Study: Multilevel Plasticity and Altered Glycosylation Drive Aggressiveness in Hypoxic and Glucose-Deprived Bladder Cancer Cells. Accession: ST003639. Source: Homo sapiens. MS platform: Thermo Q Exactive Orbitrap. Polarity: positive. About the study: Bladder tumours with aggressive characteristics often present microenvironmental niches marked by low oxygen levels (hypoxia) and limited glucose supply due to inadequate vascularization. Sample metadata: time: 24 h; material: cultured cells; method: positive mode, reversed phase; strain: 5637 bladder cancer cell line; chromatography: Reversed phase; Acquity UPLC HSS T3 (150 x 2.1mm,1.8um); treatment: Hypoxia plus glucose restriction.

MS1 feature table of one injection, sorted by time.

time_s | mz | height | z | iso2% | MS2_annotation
133 | 113.966 | 4.1e5 | - | - |
133 | 99.014 | 4.0e5 | - | - |
134 | 136.011 | 3.8e5 | - | - |
137 | 136.031 | 4.8e5 | - | - |
137 | 113.971 | 4.2e5 | - | - |
138 | 183.102 | 1.1e6 | 1 | - |
138 | 198.001 | 3.9e5 | - | - |
139 | 113.964 | 2.0e7 | - | - |
139 | 122.097 | 5.4e6 | 1 | - |
140 | 136.032 | 3.8e5 | - | - |
142 | 136.012 | 5.6e5 | - | - |
142 | 113.957 | 4.7e5 | - | - |
143 | 89.507 | 4.2e6 | - | - |
143 | 214.063 | 7.5e5 | - | - |
143 | 215.125 | 4.2e5 | - | - |
144 | 99.014 | 4.3e5 | - | - |
147 | 79.022 | 4.0e6 | - | - |
147 | 89.072 | 1.9e6 | - | - |
148 | 136.030 | 5.8e5 | - | - |
148 | 113.971 | 4.7e5 | - | - |
150 | 136.014 | 5.1e5 | - | - |
150 | 113.958 | 4.0e5 | - | - |
152 | 240.181 | 8.8e5 | - | - |
152 | 107.086 | 5.1e5 | - | - |
152 | 113.972 | 4.1e5 | - | - |
152 | 179.990 | 3.7e5 | - | - |
153 | 123.117 | 8.5e5 | 1 | - |
153 | 114.964 | 5.3e5 | - | - |
158 | 99.014 | 4.3e5 | - | - |
158 | 325.222 | 3.7e5 | - | - |
160 | 89.508 | 4.6e6 | - | - |
160 | 153.091 | 4.0e5 | - | - |
162 | 211.133 | 6.4e5 | - | - |
163 | 164.143 | 4.3e5 | - | - |
164 | 102.536 | 3.9e5 | - | - |
168 | 81.521 | 3.7e6 | - | - |
169 | 116.107 | 7.1e5 | - | - |
170 | 267.054 | 5.8e5 | 1 | - |
170 | 131.541 | 5.3e5 | - | - |
170 | 122.536 | 4.0e5 | - | - |
172 | 165.091 | 2.4e6 | 1 | - | C10H13O2+
172 | 143.049 | 1.1e6 | - | - |
172 | 109.023 | 5.1e5 | - | - |
173 | 81.521 | 3.9e6 | - | - |
173 | 251.185 | 9.0e5 | 1 | - |
174 | 230.890 | 3.9e5 | - | - |
177 | 218.211 | 1.3e6 | - | - |
178 | 113.964 | 2.1e7 | - | - |
178 | 219.948 | 5.6e5 | - | - |
179 | 81.521 | 4.1e6 | - | - |
179 | 247.943 | 1.3e6 | - | - |
183 | 262.238 | 4.1e5 | - | - |
184 | 89.507 | 5.1e6 | - | - |
185 | 143.040 | 1.2e7 | 1 | - |
185 | 109.023 | 6.0e5 | - | - |
188 | 136.031 | 3.8e5 | - | - |
190 | 89.507 | 5.0e6 | - | - |
190 | 110.522 | 8.1e5 | - | - |
190 | 284.058 | 4.5e5 | - | - |
193 | 216.196 | 1.4e6 | - | - |
197 | 102.128 | 4.4e6 | - | - |
199 | 110.522 | 8.3e5 | - | - |
200 | 198.149 | 7.3e5 | - | - |
203 | 81.521 | 4.0e6 | - | - |
203 | 114.967 | 5.1e5 | - | - |
207 | 158.003 | 5.7e5 | - | - |
209 | 111.969 | 1.6e6 | - | - |
209 | 113.967 | 4.0e5 | - | - |
210 | 97.515 | 5.6e5 | - | - |
215 | 81.521 | 4.1e6 | - | - |
215 | 130.123 | 5.0e5 | - | - |
215 | 90.009 | 4.5e5 | - | - |
216 | 163.075 | 5.6e5 | - | - |
224 | 90.526 | 4.8e6 | - | - |
225 | 81.521 | 4.2e6 | - | - |
230 | 89.507 | 5.3e6 | - | - |
231 | 212.165 | 1.2e6 | - | - | C12H22NO2+
231 | 230.175 | 6.3e5 | - | - |
233 | 246.243 | 8.5e5 | 1 | - |
235 | 110.522 | 9.4e5 | - | - |
237 | 143.997 | 8.4e5 | - | - |
238 | 244.206 | 1.6e6 | - | - |
239 | 216.196 | 5.2e5 | - | - |
240 | 89.507 | 5.5e6 | - | - |
240 | 231.971 | 6.3e5 | - | - |
240 | 203.976 | 4.1e5 | - | - |
241 | 287.889 | 6.6e5 | - | - |
246 | 79.022 | 2.7e6 | - | - |
246 | 90.009 | 3.7e5 | - | - |
254 | 81.521 | 4.5e6 | - | - |
254 | 79.022 | 3.0e6 | - | - |
254 | 110.522 | 9.1e5 | - | - |
258 | 102.128 | 3.8e6 | - | - |
258 | 301.141 | 8.3e5 | - | - |
259 | 180.990 | 7.4e5 | - | - |
260 | 88.510 | 4.7e5 | - | - |
263 | 144.138 | 8.6e5 | - | - |
264 | 226.180 | 7.2e6 | 1 | - | C13H24NO2+
264 | 244.191 | 4.8e6 | 1 | - | C13H26NO3+
264 | 339.136 | 4.7e5 | - | - |
265 | 99.014 | 5.3e5 | - | - |
267 | 110.522 | 1.0e6 | - | - |
269 | 89.507 | 5.7e6 | - | - |
269 | 300.920 | 4.6e5 | - | - |
270 | 216.159 | 4.2e5 | - | - |
273 | 113.964 | 1.9e7 | - | - |
273 | 212.020 | 2.2e6 | 1 | 9 |
273 | 109.023 | 8.4e5 | 1 | - |
274 | 81.521 | 4.7e6 | - | - |
274 | 89.009 | 1.0e6 | - | - |
274 | 91.028 | 4.0e5 | - | - |
275 | 82.538 | 1.2e6 | - | - |
275 | 84.960 | 8.7e5 | - | - |
276 | 271.916 | 1.7e6 | - | - |
276 | 214.180 | 4.4e5 | - | - |
277 | 154.990 | 2.1e7 | - | - |
277 | 89.507 | 5.3e6 | - | - |
277 | 173.165 | 4.4e5 | - | - |
279 | 98.513 | 7.5e6 | - | - |
279 | 328.915 | 4.7e5 | - | - |
282 | 111.081 | 6.0e5 | - | - |
287 | 125.986 | 9.8e6 | 1 | - |
287 | 274.274 | 6.6e6 | 1 | 1 |
287 | 73.533 | 5.8e5 | - | - |
289 | 110.522 | 1.0e6 | - | - |
289 | 199.975 | 5.9e5 | - | - |
290 | 182.985 | 1.1e7 | 1 | - |
290 | 230.248 | 1.1e6 | 1 | - |
291 | 81.521 | 4.8e6 | - | - |
291 | 318.300 | 2.7e6 | 1 | - |
292 | 152.995 | 1.4e6 | - | - |
292 | 99.014 | 4.9e5 | - | - |
294 | 155.994 | 9.1e5 | - | - |
294 | 362.326 | 4.9e5 | 1 | - |
294 | 155.991 | 4.6e5 | - | - |
296 | 110.020 | 1.2e7 | - | - |
296 | 81.521 | 4.8e6 | - | - |
301 | 109.023 | 7.8e5 | 1 | - |
305 | 288.290 | 4.2e5 | - | - |
306 | 91.028 | 4.1e5 | - | - |
308 | 81.521 | 4.7e6 | - | - |
310 | 89.508 | 5.1e6 | - | - |
310 | 112.967 | 3.6e6 | 1 | - |
310 | 158.154 | 1.3e6 | 1 | - |
310 | 138.995 | 1.1e6 | - | - |
310 | 110.522 | 1.0e6 | - | - |
311 | 145.035 | 1.1e6 | 1 | - |
312 | 192.138 | 6.7e6 | 1 | - | C12H18NO+
312 | 82.014 | 5.8e5 | - | - |
312 | 99.014 | 4.5e5 | - | - |
313 | 239.616 | 6.5e5 | - | - |
315 | 440.277 | 4.2e6 | 1 | 3 | LPC 12:0, C20H42NO7P [M+H]+
315 | 268.115 | 1.4e6 | 2 | - |
315 | 260.129 | 1.1e6 | 2 | - |
317 | 228.196 | 2.4e6 | 1 | - | C13H26NO2+
317 | 250.178 | 1.3e6 | 1 | - |
317 | 110.522 | 9.5e5 | - | - |
317 | 266.152 | 4.7e5 | - | - |
317 | 90.009 | 3.7e5 | - | - |
320 | 89.507 | 5.0e6 | - | - |
320 | 81.521 | 4.4e6 | - | - |
323 | 109.023 | 7.2e5 | - | - |
326 | 440.277 | 3.1e7 | 1 | 3 | LPC 12:0, C20H42NO7P [M+H]+
326 | 268.115 | 8.3e6 | 2 | - |
326 | 260.129 | 4.2e6 | 2 | - |
326 | 459.250 | 1.9e6 | 2 | - |
326 | 467.237 | 1.8e6 | 2 | - |
326 | 462.259 | 1.3e6 | 1 | - |
326 | 252.140 | 1.2e6 | 2 | - |
326 | 310.091 | 1.0e6 | - | - |
326 | 267.117 | 5.7e5 | - | - |
326 | 289.578 | 5.5e5 | - | - |
326 | 247.602 | 5.3e5 | 2 | - |
326 | 482.246 | 4.5e5 | 1 | 28 |
326 | 494.197 | 4.5e5 | - | - |
327 | 239.616 | 5.1e6 | 2 | - |
327 | 104.107 | 4.9e6 | 1 | - |
327 | 267.617 | 1.5e6 | - | - |
327 | 524.230 | 1.1e6 | 1 | - |
327 | 540.202 | 8.6e5 | 1 | - |
327 | 318.077 | 6.7e5 | 2 | - |
327 | 486.210 | 5.1e5 | 2 | - |
327 | 281.592 | 4.3e5 | 2 | - |
328 | 158.154 | 2.6e6 | 1 | - | C9H20NO+
331 | 511.472 | 4.0e5 | - | - |
335 | 172.170 | 7.2e5 | 1 | - |
337 | 81.521 | 4.5e6 | - | - |
338 | 249.206 | 4.1e6 | 1 | - | C13H29O4+
338 | 271.188 | 8.5e5 | 1 | - |
338 | 173.154 | 4.6e5 | - | - |
340 | 89.507 | 4.6e6 | - | - |
340 | 302.305 | 2.6e6 | 1 | - |
341 | 109.023 | 7.6e5 | - | - |
343 | 346.331 | 6.5e5 | 1 | - |
345 | 89.507 | 4.8e6 | - | - |
345 | 81.521 | 4.7e6 | - | - |
345 | 181.988 | 2.4e6 | - | - |
345 | 125.038 | 5.9e5 | - | - |
345 | 258.279 | 4.5e5 | - | - |
346 | 151.035 | 2.1e6 | - | - |
346 | 112.979 | 5.4e5 | - | - |
348 | 123.041 | 3.7e6 | - | - |
350 | 110.522 | 9.3e5 | - | - |
350 | 281.095 | 6.2e5 | - | - |
353 | 109.023 | 6.7e5 | - | - |
356 | 312.943 | 6.6e5 | - | - |
356 | 85.085 | 3.8e5 | - | - |
357 | 81.521 | 4.7e6 | - | - |
358 | 453.369 | 4.0e5 | 1 | - |
362 | 89.507 | 4.2e6 | - | - |
364 | 149.023 | 2.4e7 | 1 | 1 |
364 | 177.055 | 1.0e7 | 1 | - |
364 | 84.081 | 5.0e6 | - | - |
364 | 245.078 | 3.7e6 | 1 | - |
364 | 223.096 | 3.4e6 | 1 | - | C12H14O4 [M+H]+
364 | 172.052 | 8.2e5 | 2 | - |
364 | 229.105 | 6.9e5 | 1 | - |
364 | 261.052 | 6.3e5 | 1 | - |
364 | 307.049 | 4.7e5 | - | - |
364 | 323.021 | 4.1e5 | - | - |
364 | 190.050 | 3.8e5 | - | - |
365 | 180.038 | 6.9e5 | - | - |
365 | 124.041 | 5.0e5 | - | - |
365 | 121.029 | 4.0e5 | - | - |
368 | 109.023 | 6.6e5 | - | - |
370 | 372.311 | 5.5e5 | 1 | - |
372 | 91.028 | 4.0e5 | - | - |
375 | 270.919 | 4.2e5 | - | - |
376 | 153.993 | 2.4e6 | - | - |
376 | 317.136 | 9.3e5 | 1 | - |
376 | 277.143 | 8.4e5 | 1 | - |
377 | 327.008 | 1.6e6 | 1 | 95 |
377 | 136.030 | 4.3e5 | - | - |
379 | 89.507 | 3.7e6 | - | - |
379 | 331.002 | 5.2e5 | - | - |
380 | 167.013 | 6.8e6 | - | - |
380 | 214.126 | 7.5e5 | - | - |
381 | 184.003 | 6.9e5 | - | - |
382 | 98.014 | 1.4e6 | - | - |
384 | 168.016 | 4.3e5 | - | - |
389 | 109.023 | 6.0e5 | - | - |
389 | 398.326 | 5.5e5 | 1 | - |
392 | 90.526 | 5.3e6 | - | - |
392 | 330.336 | 3.1e6 | 1 | - | C20H44NO2+
392 | 136.013 | 4.7e5 | - | - |
395 | 374.363 | 8.7e5 | 1 | - |
396 | 453.167 | 2.5e6 | 1 | 6 |
396 | 135.081 | 8.7e5 | 1 | - |
396 | 460.269 | 6.6e5 | 1 | - |
396 | 247.596 | 4.9e5 | 2 | - |
396 | 136.032 | 4.4e5 | - | - |
397 | 415.211 | 5.7e6 | 1 | 4 |
397 | 432.238 | 4.5e6 | 1 | 4 |
397 | 81.521 | 4.4e6 | - | - |
397 | 295.110 | 2.0e6 | 1 | - |
397 | 437.193 | 1.8e6 | 1 | - |
397 | 279.138 | 1.1e6 | 1 | 26 |
397 | 294.113 | 5.7e5 | - | - |
397 | 238.111 | 3.8e5 | - | - |
403 | 136.014 | 4.0e5 | - | - |
404 | 102.536 | 8.4e5 | - | - |
404 | 186.185 | 4.4e5 | - | - |
405 | 102.034 | 8.7e6 | - | - |
405 | 90.526 | 4.9e6 | - | - |
405 | 84.081 | 4.7e6 | - | - |
405 | 89.508 | 2.9e6 | - | - |
405 | 109.522 | 2.3e6 | - | - |
405 | 122.547 | 6.2e5 | - | - |
409 | 81.521 | 4.1e6 | - | - |
409 | 94.046 | 2.0e6 | - | - |
409 | 109.023 | 4.9e5 | - | - |
411 | 89.508 | 2.4e6 | - | - |
414 | 136.012 | 4.6e5 | - | - |
415 | 125.986 | 8.7e6 | - | - |
415 | 111.040 | 9.2e5 | - | - |
417 | 136.030 | 4.8e5 | - | - |
418 | 167.013 | 6.6e6 | - | - |
418 | 123.041 | 3.4e6 | - | - |
418 | 97.992 | 2.4e6 | - | - |
418 | 227.200 | 7.9e5 | 1 | - | C14H27O2+
419 | 163.039 | 3.1e6 | - | - |
422 | 400.342 | 9.7e6 | 1 | 4 | C23H46NO4+
423 | 415.211 | 8.4e5 | 1 | - |
423 | 453.167 | 5.8e5 | 1 | - |
423 | 437.193 | 5.7e5 | 1 | - |
426 | 81.521 | 3.9e6 | - | - |
429 | 164.067 | 4.0e5 | - | - |
431 | 139.018 | 1.9e6 | - | - |
431 | 149.060 | 6.3e5 | - | - | C9H9O2+
431 | 337.104 | 5.2e5 | 1 | - |
432 | 154.005 | 4.3e5 | - | - |
433 | 111.021 | 4.8e5 | - | - |
435 | 426.358 | 4.2e6 | 1 | 4 | C25H48NO4+
437 | 81.521 | 3.6e6 | - | - |
439 | 219.174 | 5.1e5 | 1 | - |
439 | 259.167 | 4.6e5 | 1 | - |
440 | 237.185 | 4.2e5 | 1 | - |
442 | 358.368 | 1.2e6 | 1 | - | C22H48NO2+
444 | 89.072 | 1.5e6 | - | - |
444 | 402.394 | 4.4e5 | 1 | - |
446 | 414.358 | 7.4e5 | 1 | - | C24H48NO4+
446 | 200.201 | 5.4e5 | 1 | - |
453 | 368.352 | 4.7e5 | - | - |
461 | 167.013 | 5.8e6 | - | - |
462 | 255.944 | 6.9e5 | - | - |
470 | 496.340 | 1.4e6 | 1 | - | LPC 16:0, C24H50NO7P [M+H]+
471 | 428.373 | 1.4e7 | 1 | 5 |
471 | 104.107 | 5.3e5 | - | - | C5H14NO+
472 | 327.078 | 4.0e5 | 1 | - |
475 | 267.172 | 4.9e5 | 1 | - |
478 | 81.521 | 2.6e6 | - | - |
478 | 522.355 | 5.6e5 | - | - | LPC 18:1, C26H52NO7P [M+H]+
479 | 185.023 | 4.1e5 | - | - |
480 | 369.352 | 4.9e5 | 1 | - |
481 | 99.532 | 4.2e5 | - | - |
484 | 265.216 | 1.0e6 | 1 | - |
487 | 89.072 | 1.2e6 | 1 | - |
487 | 480.308 | 4.5e5 | 1 | - |
491 | 522.355 | 1.5e6 | 1 | 6 | LPC 18:1, C26H52NO7P [M+H]+
491 | 104.107 | 6.9e5 | - | - | C5H14NO+
491 | 280.655 | 5.3e5 | 2 | - |
495 | 308.279 | 9.0e5 | 1 | - | C16H38NO4+
495 | 291.253 | 7.9e5 | 1 | - |
495 | 247.227 | 6.0e5 | 1 | - |
495 | 245.175 | 4.4e5 | - | - |
504 | 89.072 | 1.3e6 | - | - |
505 | 163.075 | 8.6e5 | 1 | - | C10H11O2+
508 | 399.250 | 1.7e6 | 1 | - | C18H39O7P [M+H]+
509 | 89.072 | 1.2e6 | - | - |
516 | 313.143 | 1.3e7 | 1 | 2 | C19H20O4 [M+H]+
516 | 335.125 | 4.9e6 | 1 | 2 |
516 | 351.099 | 2.5e6 | 1 | 6 |
516 | 91.055 | 1.7e6 | 1 | - |
516 | 89.072 | 1.3e6 | - | - |
516 | 319.151 | 7.1e5 | 1 | - |
516 | 358.201 | 5.4e5 | 1 | - |
517 | 364.269 | 6.8e5 | 1 | - |
523 | 269.247 | 7.4e5 | 1 | - | C17H33O2+
525 | 223.096 | 3.3e6 | 1 | - |
525 | 167.034 | 3.8e5 | - | - |
527 | 149.023 | 1.9e8 | 1 | 1 |
527 | 279.159 | 1.4e8 | 1 | 2 |
527 | 301.141 | 1.9e7 | 1 | 2 |
527 | 317.115 | 7.2e6 | 1 | 7 |
527 | 190.050 | 4.3e6 | 1 | - | C10H8NO3+
527 | 437.208 | 2.1e6 | 2 | - |
527 | 318.646 | 2.0e6 | 2 | - |
527 | 579.292 | 1.4e6 | 1 | 8 |
527 | 363.111 | 1.1e6 | 1 | - |
527 | 298.132 | 8.0e5 | 2 | - |
527 | 641.262 | 7.9e5 | 1 | - |
527 | 220.596 | 7.8e5 | 2 | - |
527 | 404.138 | 7.7e5 | 1 | - |
527 | 302.070 | 7.3e5 | - | - |
527 | 563.318 | 7.0e5 | 1 | 8 |
527 | 429.219 | 5.2e5 | 2 | - |
527 | 343.096 | 4.3e5 | - | - |
527 | 378.087 | 4.1e5 | - | - |
527 | 290.144 | 4.0e5 | 2 | - |
527 | 326.194 | 4.0e5 | 1 | - |
527 | 324.217 | 3.9e5 | 1 | - |
528 | 205.086 | 2.9e7 | 1 | 1 |
528 | 121.029 | 3.8e6 | 1 | - |
528 | 200.083 | 1.8e6 | 2 | - |
528 | 285.167 | 1.5e6 | 1 | - |
528 | 83.061 | 7.2e5 | - | - |
528 | 209.088 | 4.0e5 | 2 | - |
529 | 149.017 | 1.2e6 | - | - |
534 | 125.986 | 1.9e6 | - | - |
540 | 261.242 | 8.2e5 | 1 | - |
540 | 322.295 | 4.5e5 | 1 | - |
541 | 305.268 | 4.3e5 | 1 | - |
545 | 482.324 | 4.3e5 | 1 | - |
553 | 524.371 | 6.2e5 | 1 | - | LPC 18:0, C26H54NO7P [M+H]+
559 | 89.072 | 1.3e6 | - | - |
561 | 308.258 | 5.5e5 | 1 | - | C19H34NO2+
571 | 403.233 | 5.6e5 | - | - |
573 | 89.072 | 1.3e6 | - | - |
575 | 502.316 | 2.1e6 | 1 | - | C29H44NO6+
575 | 485.290 | 1.3e6 | 1 | - | C29H41O6+
575 | 523.245 | 4.0e5 | - | - |
576 | 280.263 | 5.6e5 | 1 | - |
582 | 275.258 | 7.9e5 | - | - |
582 | 336.311 | 4.3e5 | - | - |
592 | 251.047 | 2.2e6 | 1 | - |
594 | 352.321 | 5.3e5 | 1 | - |
599 | 703.573 | 8.7e5 | 1 | - |
605 | 760.583 | 2.9e6 | 1 | - | PC 34:1, C42H82NO8P [M+H]+
605 | 706.536 | 7.6e5 | 1 | 11 | PC 30:0, C38H76NO8P [M+H]+
605 | 734.565 | 5.5e5 | - | - |
605 | 730.536 | 4.9e5 | 1 | - | PC 32:2, C40H76NO8P [M+H]+
607 | 200.165 | 3.8e5 | - | - | C11H22NO2+
609 | 256.263 | 3.5e6 | 1 | - |
620 | 654.331 | 2.1e6 | 1 | - |
620 | 637.304 | 1.2e6 | - | - |
624 | 282.279 | 1.0e6 | 1 | - |
632 | 315.253 | 2.6e6 | 1 | - | Dibutyl sebacate, C18H34O4 [M+H]+
632 | 332.279 | 4.9e5 | - | - | C18H38NO4+
633 | 270.279 | 3.6e6 | 1 | - | C17H36NO+
633 | 420.332 | 3.4e6 | 1 | - |
